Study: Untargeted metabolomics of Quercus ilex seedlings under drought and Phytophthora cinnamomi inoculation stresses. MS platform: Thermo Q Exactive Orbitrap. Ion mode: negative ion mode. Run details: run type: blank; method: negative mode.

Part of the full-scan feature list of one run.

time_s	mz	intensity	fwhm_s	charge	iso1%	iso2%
795	252.9033	2.8e5	4	-	-	-
796	113.5514	8.2e5	4	-	-	-
796	211.9177	7.2e5	6	-	-	-
796	327.9203	7.1e5	3	-	-	-
796	330.9205	6.5e5	2	-	-	-
796	274.8866	6.4e5	5	-	-	-
796	349.8485	5.0e5	2	-	-	-
796	357.9211	3.5e5	2	-	-	-
796	384.9342	3.2e6	2	-	-	-
796	382.9391	1.9e6	3	-	-	-
796	347.8921	1.4e6	3	-	-	-
796	425.9082	1.2e6	2	-	-	-
796	421.9135	1.0e6	2	-	-	-
796	478.9213	9.8e5	2	-	-	-
796	410.9340	7.4e5	3	-	-	-
796	258.9151	7.1e5	3	-	-	-
796	429.8584	6.2e5	1	-	-	-
796	349.8891	5.6e5	2	-	-	-
796	188.8657	5.0e5	4	-	-	-
796	91.4602	2.7e5	4	-	-	-
796	113.5552	3.3e6	3	-	-	-
796	171.0119	6.8e5	3	-	-	-
796	152.9779	5.9e5	6	-	-	-
796	222.9151	5.6e5	6	-	-	-
796	132.8676	2.8e6	2	-	-	-
796	289.9336	8.8e5	3	-	-	-
796	180.9217	4.8e5	5	-	-	-
796	254.8893	2.7e5	5	-	-	-
796	316.9473	2.6e5	2	-	-	-
796	178.9486	2.5e5	2	-	-	-
797	198.8945	8.7e5	9	-	-	-
797	254.9260	8.6e5	5	-	-	-
797	264.8814	7.3e5	11	-	-	-
797	302.8649	5.3e5	9	-	-	-
797	236.8869	4.1e5	15	-	-	-
797	156.9294	3.9e5	5	-	-	-
797	266.8818	3.4e5	4	-	-	-
797	184.9156	3.1e5	2	-	-	-
797	194.9238	2.9e5	3	-	-	-
797	190.8966	2.8e5	2	-	-	-
797	208.8839	2.6e5	7	-	-	-
797	178.9775	1.6e6	13	-	-	-
797	240.9426	5.0e5	4	-	-	-
797	154.9046	4.6e5	11	-	-	-
797	296.8709	4.1e5	11	-	-	-
797	456.8457	3.8e5	5	-	-	-
797	272.8757	3.4e5	2	-	-	-
797	368.8667	2.9e5	7	-	-	-
797	304.8617	2.8e5	10	-	-	-
797	404.8739	2.7e5	7	-	-	-
797	189.9312	2.5e5	3	-	-	-
797	128.9593	2.4e5	6	-	-	-
797	284.9154	2.3e6	10	-	-	-
797	184.9434	5.7e5	12	-	-	-
797	300.8802	5.3e5	5	-	-	-
797	316.8961	5.2e5	4	-	-	-
797	260.8877	4.9e5	8	-	-	-
797	146.9231	3.9e5	6	-	-	-
797	280.9255	3.8e5	6	-	-	-
797	200.8899	3.2e5	6	-	-	-
797	150.9826	2.9e5	7	-	-	-
797	420.8393	2.5e5	5	-	-	-
797	300.8892	2.5e5	10	-	-	-
797	384.8404	1.7e5	3	-	-	-
797	148.9186	1.7e5	5	-	-	-
797	324.8470	1.7e5	3	-	-	-
797	256.9548	1.5e5	4	-	-	-
798	110.9851	1.1e6	6	-	-	-
798	212.9383	9.6e5	11	-	-	-
798	450.8280	3.2e5	6	-	-	-
798	322.9133	2.3e5	4	-	-	-
798	173.9258	2.3e5	5	-	-	-
798	186.9387	2.0e5	7	-	-	-
798	160.8985	1.9e5	3	-	-	-
798	194.9055	1.6e5	24	-	-	-
798	278.8983	1.9e6	12	-	-	-
798	96.9659	7.1e5	3	-	-	-
798	398.8570	5.7e5	6	-	-	-
798	332.8687	2.9e5	6	-	-	-
798	96.5200	2.8e5	3	-	-	-
798	146.9462	2.3e5	7	-	-	-
798	332.8971	2.0e5	5	-	-	-
798	180.9307	4.9e5	14	-	-	-
798	207.8979	3.3e5	13	-	-	-
798	98.9389	3.2e5	4	-	-	-
798	266.9046	2.3e5	15	-	-	-
798	298.8666	2.0e5	15	-	-	-
798	445.8026	1.6e5	10	-	-	-
799	330.8697	7.9e5	16	-	-	-
799	232.9019	6.4e5	16	-	-	-
799	96.9655	5.3e5	2	-	-	-
799	390.8482	2.7e5	4	-	-	-
799	236.9645	1.6e5	8	-	-	-
799	304.8744	1.5e5	3	-	-	-
799	207.9672	3.2e5	8	-	-	-
799	210.9496	2.8e5	15	-	-	-
799	179.8918	2.0e5	15	-	-	-
799	184.9567	1.2e6	10	-	-	-
799	250.9437	1.2e6	9	-	-	-
799	212.8814	1.1e6	14	-	-	-
799	371.8492	3.4e5	13	-	-	-
799	306.8605	2.0e5	7	-	-	-
799	129.9362	1.5e5	5	-	-	-
799	296.8939	1.5e5	3	-	-	-
800	218.9175	3.1e5	7	-	-	-
800	318.8528	2.3e5	5	-	-	-
800	334.8599	1.9e5	14	-	-	-
800	271.8762	1.9e5	9	-	-	-
800	182.9614	1.6e5	6	-	-	-
800	389.7981	1.5e5	15	-	-	-
800	428.8459	3.2e5	16	-	-	-
800	205.8869	2.8e5	8	-	-	-
800	108.9353	2.0e5	9	-	-	-
800	377.8669	4.0e5	16	-	-	-
800	214.8787	3.0e5	6	-	-	-
800	368.8238	2.0e5	16	-	-	-
800	230.7658	1.6e5	11	-	-	-
800	307.8835	1.6e5	21	-	-	-
801	136.8629	2.5e6	13	-	-	-
801	210.8837	1.9e6	12	-	-	-
801	270.8888	8.9e5	11	-	-	-
801	138.8598	5.4e5	7	-	-	-
801	255.8600	2.6e5	13	-	-	-
801	353.8366	1.8e5	5	-	-	-
801	436.8119	1.8e5	6	-	-	-
801	466.8006	1.8e5	21	-	-	-
801	414.8578	1.6e5	17	-	-	-
801	155.8740	1.5e5	7	-	-	-
801	98.9736	1.5e6	28	-	-	-
801	112.4190	6.7e5	1	-	-	-
801	203.8887	5.0e5	12	-	-	-
801	193.9515	4.0e5	11	-	-	-
801	159.8989	3.8e5	14	-	-	-
801	159.8865	3.4e5	6	-	-	-
801	435.8034	3.2e5	8	-	-	-
801	377.8154	3.0e5	10	-	-	-
801	487.7753	2.9e5	17	-	-	-
801	216.9189	2.9e5	4	-	-	-
801	232.7635	2.7e5	6	-	-	-
801	338.8740	2.5e5	6	-	-	-
801	414.8298	2.2e5	12	-	-	-
801	354.8364	2.0e5	5	-	-	-
801	234.7610	2.0e5	7	-	-	-
801	249.9474	1.8e5	6	-	-	-
801	161.8971	1.8e5	13	-	-	-
801	383.8321	4.2e5	15	-	-	-
801	261.8731	2.2e5	10	-	-	-
801	161.8844	2.0e5	8	-	-	-
801	248.9486	1.6e5	7	-	-	-
802	219.9511	5.7e5	12	-	-	-
802	112.9717	5.3e5	2	-	-	-
802	248.8653	2.4e5	13	-	-	-
802	356.8327	1.7e5	7	-	-	-
802	227.9124	1.2e6	16	-	-	-
802	177.9567	5.1e5	13	-	-	-
802	151.8963	3.1e5	26	-	-	-
802	128.9670	2.5e5	9	-	-	-
802	456.7982	2.3e5	14	-	-	-
802	330.8788	2.3e5	14	-	-	-
802	131.9513	1.5e5	8	-	-	-
802	152.9251	2.6e5	11	-	-	-
802	532.8404	2.6e5	11	-	-	-
802	264.9230	1.8e5	11	-	-	-
802	282.9201	1.4e5	15	-	-	-
803	158.9251	3.1e5	36	-	-	-
803	194.9549	1.7e5	2	-	-	-
803	97.4223	3.2e5	9	-	-	-
804	336.8392	3.2e5	27	-	-	-
804	324.8602	3.1e5	31	-	-	-
804	340.8763	2.0e5	18	-	-	-
804	315.8445	1.6e6	31	-	-	-
804	585.7515	2.1e5	18	-	-	-
804	200.9401	1.5e5	25	-	-	-
805	145.9305	2.1e6	54	-	-	-
805	358.8190	9.4e5	28	1	11	-
805	356.8235	1.8e5	12	-	-	-
805	365.8831	1.6e5	18	-	-	-
805	413.8216	5.1e5	29	-	-	-
805	334.8505	3.0e5	21	-	-	-
805	96.5204	2.8e5	8	-	-	-
805	194.8731	2.2e5	13	-	-	-
805	194.9553	2.0e5	3	-	-	-
806	410.7904	5.8e5	23	-	-	-
806	278.8550	5.5e5	32	-	-	-
806	199.9399	2.5e5	20	-	-	-
806	335.8444	2.4e5	13	-	-	-
806	218.9322	2.3e5	34	-	-	-
806	301.8839	1.7e5	19	-	-	-
806	367.8161	5.5e5	28	-	-	-
806	401.7954	1.9e5	18	-	-	-
806	293.8631	3.1e6	51	-	-	-
806	202.9067	6.6e5	32	-	-	-
806	563.7700	4.2e5	21	-	-	-
806	113.5563	3.5e5	2	-	-	-
806	296.8457	3.3e5	9	-	-	-
806	242.8931	2.8e5	17	-	-	-
806	349.8240	2.0e5	28	-	-	-
806	275.8523	2.0e5	9	-	-	-
806	194.9549	1.8e5	2	-	-	-
807	346.8421	6.3e5	50	-	-	-
